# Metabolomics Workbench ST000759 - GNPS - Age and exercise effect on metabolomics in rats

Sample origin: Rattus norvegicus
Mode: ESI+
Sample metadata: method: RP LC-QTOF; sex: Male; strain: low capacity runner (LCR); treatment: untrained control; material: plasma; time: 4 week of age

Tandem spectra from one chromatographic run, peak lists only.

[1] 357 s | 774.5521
184.0726/11%
502.3267/2%
583.4722/3%
585.4945/2%
591.4936/5%
621.4727/2%
707.4635/3%
715.4860/5%
744.5497/25%
745.4765/3%
745.5475/2%
766.5351/27%
768.5471/2%
774.5535/100%

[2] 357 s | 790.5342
146.9816/1%
184.0728/3%
369.3521/4%
404.3904/1%
585.4869/1%
607.4679/12%
649.5139/1%
731.4591/13%
732.5536/1%
788.0269/1%
790.5402/100%

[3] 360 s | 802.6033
184.0733/20%
219.1747/19%
220.1774/8%
597.4867/4%
619.4699/55%
743.4623/59%
744.5530/100%
785.5291/4%
799.9821/3%

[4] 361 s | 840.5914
184.0732/12%
657.4834/4%
781.4776/5%
782.5685/61%
840.5844/100%

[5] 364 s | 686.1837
207.0364/4%
221.0827/2%
223.0650/11%
267.0001/11%
267.0156/2%
281.0500/30%
297.0826/9%
341.0235/2%
355.0699/79%
371.1034/64%
373.0718/6%
429.0935/17%
669.1450/4%
686.1882/100%

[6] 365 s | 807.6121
86.0977/4%
124.9998/11%
184.0728/100%
184.9622/3%
185.0751/40%
496.3394/3%
497.3408/4%
551.3310/2%
624.5054/3%
804.9982/20%

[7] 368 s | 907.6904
184.0728/8%
341.3042/2%
629.5490/10%
630.5518/62%
806.5674/100%
807.5695/7%
808.5764/4%
890.5798/11%
907.6836/6%

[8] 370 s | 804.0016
184.0731/50%
185.0772/4%
621.4813/16%
745.4727/14%
758.5671/18%
782.5630/91%
783.5693/100%
784.5734/51%

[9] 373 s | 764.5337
579.5341/76%
623.5029/100%
764.5274/90%

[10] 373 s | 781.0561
146.9810/9%
184.0730/87%
185.0764/12%
575.5037/33%
597.4816/70%
598.4873/18%
721.4783/88%
722.4782/14%
745.4755/6%
758.5674/57%
759.5687/73%
760.5715/100%
761.5801/48%
762.5797/20%

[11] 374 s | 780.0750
184.0731/45%
185.0760/6%
575.5081/2%
597.4821/8%
721.4774/11%
758.5671/66%
759.5715/100%
760.5715/49%

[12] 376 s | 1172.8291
184.0739/8%
745.4700/6%
758.5713/40%
759.5649/8%
780.5493/46%
781.5535/30%
782.5649/58%
783.5663/15%
804.5480/61%
805.5488/32%
806.5505/6%
828.5750/8%
829.5443/6%
1172.8390/100%

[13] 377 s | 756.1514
184.0720/100%
575.5049/3%

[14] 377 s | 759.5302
86.0979/4%
124.9999/10%
184.0723/100%
184.8552/3%
184.9616/5%
185.0747/36%
496.3343/3%
497.3415/4%
576.5078/2%
757.1477/18%

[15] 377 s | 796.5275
162.9548/7%
184.0728/100%
579.5343/10%
580.5353/27%
655.5583/5%
737.4476/93%
779.5488/6%

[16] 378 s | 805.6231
184.0730/100%
600.5004/6%
621.4834/8%
622.4871/51%
647.4962/3%
745.4787/6%
746.4800/61%
771.4971/6%
780.5498/15%
782.5656/7%
783.5706/10%
784.5793/21%
785.5817/19%
787.6071/5%

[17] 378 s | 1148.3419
184.0729/6%
597.4750/4%
721.4750/7%
758.5623/77%
759.5652/3%
780.5452/100%
781.5484/6%
1148.3331/42%

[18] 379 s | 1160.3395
184.0736/5%
597.4855/3%
721.4697/4%
722.4822/4%
745.4640/3%
758.5634/41%
759.5706/3%
780.5468/93%
781.5493/25%
782.5616/28%
804.5460/38%
805.5431/2%
808.5665/3%
1160.3308/100%

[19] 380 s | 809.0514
86.0979/2%
125.0001/5%
184.0733/100%
806.0051/2%

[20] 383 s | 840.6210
184.0731/13%
782.5674/100%
840.6129/34%

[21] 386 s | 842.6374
184.0730/10%
659.4991/7%
783.4924/8%
784.5839/100%

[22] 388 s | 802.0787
184.0730/37%
747.4917/14%
772.5825/21%
781.5735/13%
782.5439/7%
784.5853/44%
785.5585/9%
785.5918/27%
794.5754/10%
795.5773/11%
796.5859/28%
797.5289/9%
797.5917/26%
802.0693/100%

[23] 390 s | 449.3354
59.0629/71%
350.3450/5%
432.3923/2%
449.3372/100%

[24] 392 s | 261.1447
98.9787/100%
99.9807/26%
140.0044/35%
141.0057/42%
141.0392/14%
159.0349/30%
160.0346/7%
178.0665/16%
201.0665/17%
244.1710/28%
261.1428/28%

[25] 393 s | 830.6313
184.0737/14%
625.5198/3%
647.5010/41%
771.4930/45%
772.5847/100%

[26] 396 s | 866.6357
184.0731/10%
808.5827/100%
866.6295/28%

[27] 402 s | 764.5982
184.0732/10%
185.0765/5%
186.0774/5%
187.0812/1%
579.5338/14%
764.5951/100%

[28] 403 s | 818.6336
184.0731/20%
760.5837/100%

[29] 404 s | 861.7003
184.0731/36%
185.0755/3%
760.5826/100%
761.5861/6%
762.5904/4%

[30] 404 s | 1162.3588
723.4577/3%
760.5836/9%
761.5782/4%
782.5672/100%
804.5490/10%
1162.3593/85%

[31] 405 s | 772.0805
184.0730/80%
185.0773/5%
478.3265/2%
504.3457/5%
505.3461/2%
577.5267/2%
599.5018/11%
600.4944/6%
600.5235/3%
723.5001/16%
724.4988/10%
760.5852/100%
761.5882/94%
772.0750/34%

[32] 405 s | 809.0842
184.0733/100%
599.4966/6%
625.5133/7%
673.5162/12%
674.5186/12%
723.4892/12%
724.4935/10%
760.5826/87%
761.5900/79%
782.5660/91%
783.5679/70%
797.5092/13%
798.5093/17%
809.0807/53%

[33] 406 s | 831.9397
184.0733/37%
185.0759/4%
744.5927/3%
772.5192/3%
773.5886/2%
810.5992/70%
811.6023/100%
812.6064/44%

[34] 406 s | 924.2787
184.0750/16%
281.0524/24%
355.0709/44%
371.1038/45%
429.0864/42%
445.1157/24%
445.1334/16%
503.0993/15%
834.6036/90%
835.6064/18%
836.6064/100%
837.6191/43%
858.5917/13%
889.2288/27%

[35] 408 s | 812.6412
125.0001/7%
184.0727/100%
185.0756/54%
186.0775/27%
810.0131/13%

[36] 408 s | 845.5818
184.0726/15%
185.0790/2%
758.5410/3%
758.5711/4%
762.5947/2%
786.5826/4%
786.6126/4%
787.6014/100%
810.5853/4%
811.5989/4%
812.5961/3%
832.5851/2%
834.6053/7%

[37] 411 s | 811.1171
86.0976/3%
125.0003/6%
184.0732/100%
808.0166/3%

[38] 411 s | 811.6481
86.0984/4%
125.0002/10%
184.0731/100%
184.8567/2%
184.9626/5%
185.0755/37%
524.3698/3%
525.3752/4%
809.0170/20%

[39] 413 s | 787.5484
86.0980/4%
125.0000/9%
184.0729/100%
184.9621/4%
185.0752/38%
524.3702/3%
525.3741/5%
604.5353/2%
785.0930/18%

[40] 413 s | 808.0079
184.0729/38%
185.0765/5%
786.5993/62%
787.6024/100%
788.6053/45%

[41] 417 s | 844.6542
184.0736/11%
786.6005/100%
844.6533/23%

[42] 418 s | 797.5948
184.0736/85%
185.0769/3%
603.5391/2%
625.5151/11%
628.5372/4%
656.5601/4%
738.5135/3%
749.5085/15%
786.5999/100%
787.5975/2%

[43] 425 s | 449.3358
59.0629/63%
215.0916/2%
350.3501/2%
449.3426/100%

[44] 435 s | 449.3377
59.0628/83%
59.0862/2%
432.3051/3%
449.3388/100%

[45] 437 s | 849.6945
184.0726/14%
762.5981/100%
790.5484/7%
791.6243/3%

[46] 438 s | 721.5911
579.5342/13%
580.5359/100%

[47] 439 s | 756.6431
264.2687/30%
282.2799/3%
546.5634/2%
558.5593/12%
560.5773/3%
576.5706/46%
594.5807/7%
615.5614/20%
738.6232/100%

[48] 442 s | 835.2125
184.0730/42%
281.0501/5%
355.0684/11%
356.0704/12%
371.1003/15%
372.1023/11%
445.1176/5%
446.1218/8%
651.5824/12%
774.5829/5%
775.5765/13%
810.5942/7%
833.6357/6%
835.2183/100%

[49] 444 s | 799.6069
184.0731/100%
391.2842/5%
392.2847/4%
605.5490/2%
627.5329/7%
751.5211/10%
781.6514/4%
788.6134/75%
789.6151/3%

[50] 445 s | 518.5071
89.0613/6%
133.0829/3%
133.0944/1%
151.0963/49%
265.1760/2%
305.2682/3%
319.2817/2%
319.2894/1%
332.2151/1%
333.3039/9%
438.3736/2%
518.5149/100%

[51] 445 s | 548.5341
201.1116/1%
252.2707/5%
264.2676/42%
282.2791/5%
284.2970/2%
313.2270/2%
461.3144/2%
513.3340/2%
513.4012/2%
518.5179/1%
530.5353/6%
548.5383/100%

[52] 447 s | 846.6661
184.0733/10%
788.6147/100%
846.6619/29%

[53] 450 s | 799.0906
184.0731/100%
391.2850/23%
657.5679/6%
739.5287/11%
752.5220/6%
782.5677/7%
783.5787/8%
784.5776/12%
785.5906/18%
786.5974/36%
787.5947/26%
788.6182/20%
789.6202/25%
799.0956/65%

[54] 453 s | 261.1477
85.0606/3%
98.9756/100%
99.9812/20%
134.0730/4%
141.0073/22%
141.0464/20%
159.0388/9%
160.0379/21%
201.0654/5%
202.1085/11%

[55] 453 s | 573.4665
59.0633/31%
88.1173/1%
299.2535/7%
299.2622/5%
300.2684/4%
313.2634/7%
313.2871/1%
314.2659/4%
314.2795/7%
384.3238/2%
538.4872/40%
556.4252/4%
573.4713/100%

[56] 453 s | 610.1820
147.0657/3%
221.0838/12%
266.9985/11%
281.0506/12%
313.2744/6%
326.9655/2%
337.2739/4%
355.0700/61%
400.9856/7%
415.0350/5%
489.0556/3%
575.5026/8%
577.1257/3%
610.1830/100%

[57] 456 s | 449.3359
59.0633/56%
162.9469/2%
222.0182/1%
262.2605/1%
350.3412/2%
410.3036/5%
419.3109/22%
449.3358/100%

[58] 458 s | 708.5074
439.2060/3%
495.2658/17%
551.3244/21%
607.3887/33%
663.4536/65%
667.2393/2%
708.5109/100%

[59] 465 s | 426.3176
88.1136/2%
100.1123/2%
136.9339/1%
162.9465/14%
184.0689/3%
222.0206/7%
239.1432/2%
240.0332/1%
264.2706/12%
307.1986/2%
396.7709/1%
411.3138/2%
417.3147/15%
426.3192/100%

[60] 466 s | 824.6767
184.0733/100%
185.0774/7%
641.5568/4%
652.5938/10%
683.6004/5%
765.4781/5%
765.5149/4%
765.5424/7%
776.5817/10%
776.6062/6%
813.6860/57%

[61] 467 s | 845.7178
184.0730/21%
758.5673/5%
786.5469/6%
787.5933/14%
787.6663/100%
845.7123/25%

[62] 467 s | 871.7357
184.0733/15%
813.6836/100%
871.7369/18%

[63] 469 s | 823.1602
184.0728/30%
626.5757/11%
627.5862/5%
652.5951/12%
653.6021/7%
750.5717/18%
751.5797/14%
763.5665/7%
776.5903/26%
777.5915/16%
809.5829/5%
809.6458/84%
810.6486/100%
813.6782/6%

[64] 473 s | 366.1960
88.1138/38%
198.1194/3%
201.0469/16%
279.0938/100%
283.2047/3%
284.2984/3%
349.2898/4%
366.1978/27%

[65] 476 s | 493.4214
100.1137/2%
102.1276/100%
103.0822/3%
103.1312/24%
307.1094/3%
363.1732/2%
364.1736/4%
410.2384/6%
476.2787/2%
476.2942/6%

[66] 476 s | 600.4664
59.0611/1%
133.0850/3%
177.1101/2%
313.2704/1%
369.3461/2%
371.2314/2%
383.3183/8%
415.2256/1%
415.2550/19%
439.3644/2%
439.3856/1%
565.5093/2%
583.4457/5%
600.4616/100%

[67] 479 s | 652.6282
59.0618/3%
88.1149/3%
262.1226/5%
297.2803/3%
304.2798/2%
311.2972/3%
337.2664/8%
339.2896/3%
355.3202/14%
355.3304/3%
617.5527/14%
634.6149/16%
634.6396/3%
652.6276/100%

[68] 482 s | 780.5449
184.0717/3%
264.2663/14%
282.2687/2%
361.2670/3%
420.3216/2%
575.5051/4%
588.6127/2%
597.4811/10%
600.5936/3%
600.6168/3%
639.5709/2%
721.4803/11%
745.6220/5%
780.5471/100%

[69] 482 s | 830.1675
184.0742/26%
640.6104/5%
650.6245/6%
652.5933/16%
668.6667/9%
764.5858/17%
764.6183/9%
765.5776/5%
765.6039/10%
776.5940/19%
777.5886/22%
823.6648/92%
824.6707/100%
830.1592/67%

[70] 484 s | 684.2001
147.0651/2%
207.0307/4%
221.0839/7%
266.9973/3%
281.0495/4%
295.1036/2%
324.9836/1%
341.0169/24%
355.0691/16%
400.9839/3%
429.0876/37%
475.0006/1%
489.0526/1%
684.2002/100%

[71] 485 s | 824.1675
640.5967/63%
641.6044/8%
764.5905/100%
765.4808/3%
765.5918/18%
824.1614/16%

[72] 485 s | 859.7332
184.0728/17%
676.5424/2%
783.6702/3%
800.5399/4%
801.6802/100%
823.6810/3%
859.7291/43%

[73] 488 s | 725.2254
59.0621/33%
59.0735/5%
86.1006/8%
88.1157/9%
335.1202/100%
335.1460/15%
335.2250/4%
357.1996/15%
413.2692/91%
665.4625/16%
666.4624/21%
666.4978/10%

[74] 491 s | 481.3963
88.1130/33%
89.1173/19%
90.1131/2%
113.0700/4%
132.1425/5%
394.2514/3%
412.3183/5%
421.3072/4%
421.3311/24%
481.3982/100%

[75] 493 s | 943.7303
413.2663/100%
553.4578/22%
815.7075/6%
834.6617/4%
837.6728/6%
838.6995/6%
839.6837/3%
842.6604/16%
856.6860/3%
858.5722/10%
883.6625/5%
912.6389/3%
926.6373/7%
943.7293/89%

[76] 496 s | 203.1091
82.9987/100%
100.0781/3%
101.0078/58%
102.0941/9%
102.1246/3%
111.0046/3%
119.0195/5%
119.0829/3%
143.0177/13%
143.0536/81%
161.0946/7%
161.1075/4%
186.1152/4%
203.1089/32%

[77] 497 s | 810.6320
184.0725/100%
627.5297/4%
669.6147/92%
751.5145/5%

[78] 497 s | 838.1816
614.6216/2%
654.6137/67%
655.6177/10%
778.6057/100%
779.6088/26%
838.1795/24%

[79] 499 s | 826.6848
184.0729/25%
436.3414/3%
646.6536/3%
654.6175/12%
767.4886/2%
767.5613/3%
767.6026/2%
778.6074/27%
808.6940/3%
815.6979/100%
816.6892/2%

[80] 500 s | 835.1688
184.0705/1%
614.6217/3%
615.6247/1%
632.6351/3%
633.6385/2%
805.1314/1%
805.6342/5%
832.4988/1%
832.5777/1%
835.1730/100%

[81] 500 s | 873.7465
184.0728/15%
786.5990/8%
815.6989/100%
873.7482/28%

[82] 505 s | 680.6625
59.0631/13%
264.2687/1%
439.2070/1%
495.2653/3%
551.3271/3%
604.6017/4%
607.3893/4%
622.6105/1%
662.6441/3%
663.4510/15%
680.6650/100%

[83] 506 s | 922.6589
644.5973/2%
654.6147/4%
778.6073/12%
835.6118/4%
837.6785/57%
840.6645/1%
840.6905/1%
922.6562/100%

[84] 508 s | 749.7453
60.0835/2%
102.1278/29%
184.0686/2%
264.2685/8%
265.2689/5%
430.3510/2%
630.6144/9%
631.6267/19%
632.6286/42%
648.6177/5%
649.6166/2%
650.6349/18%
689.5495/2%
749.7457/100%

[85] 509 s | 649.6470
262.2535/8%
263.2567/5%
264.2690/14%
265.2728/12%
562.4020/6%
601.6152/3%
613.6109/9%
631.6200/100%

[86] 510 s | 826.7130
184.0734/2%
264.2684/17%
278.2817/2%
628.6392/12%
630.6536/2%
646.6472/48%
664.6617/6%
808.7012/100%
815.6892/2%
826.7061/68%

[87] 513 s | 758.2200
147.0650/2%
207.0317/2%
221.0842/5%
266.9986/1%
281.0509/23%
295.1026/1%
326.9658/2%
341.0180/10%
355.0698/7%
415.0362/8%
429.0883/12%
503.1071/18%
741.1943/1%
758.2197/100%

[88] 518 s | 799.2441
59.0620/8%
149.0232/10%
167.0352/4%
184.0775/5%
261.1482/3%
391.2820/28%
392.2868/30%
409.3169/3%
658.5911/4%
658.6186/5%
659.6028/5%
739.5928/4%
781.5377/3%
799.2418/100%

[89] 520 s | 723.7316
88.1137/35%
264.2688/3%
369.3503/6%
370.3539/8%
600.6053/2%
618.6161/20%
636.6271/8%
663.4484/1%
688.5725/1%
706.4936/1%
723.7319/100%

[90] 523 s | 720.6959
59.0624/7%
184.0746/3%
243.2115/2%
308.2964/3%
317.2119/4%
335.2225/5%
369.3525/54%
454.4291/3%
579.5341/57%
656.6414/2%
702.6872/2%
703.5671/9%
703.6011/3%
720.6939/100%

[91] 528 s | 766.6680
88.1133/13%
102.1298/3%
413.3107/1%
467.3658/1%
493.4027/1%
577.5076/1%
581.5450/5%
672.6260/4%
684.6329/2%
706.5064/6%
707.4998/2%
707.5471/2%
749.4873/3%
766.6695/100%
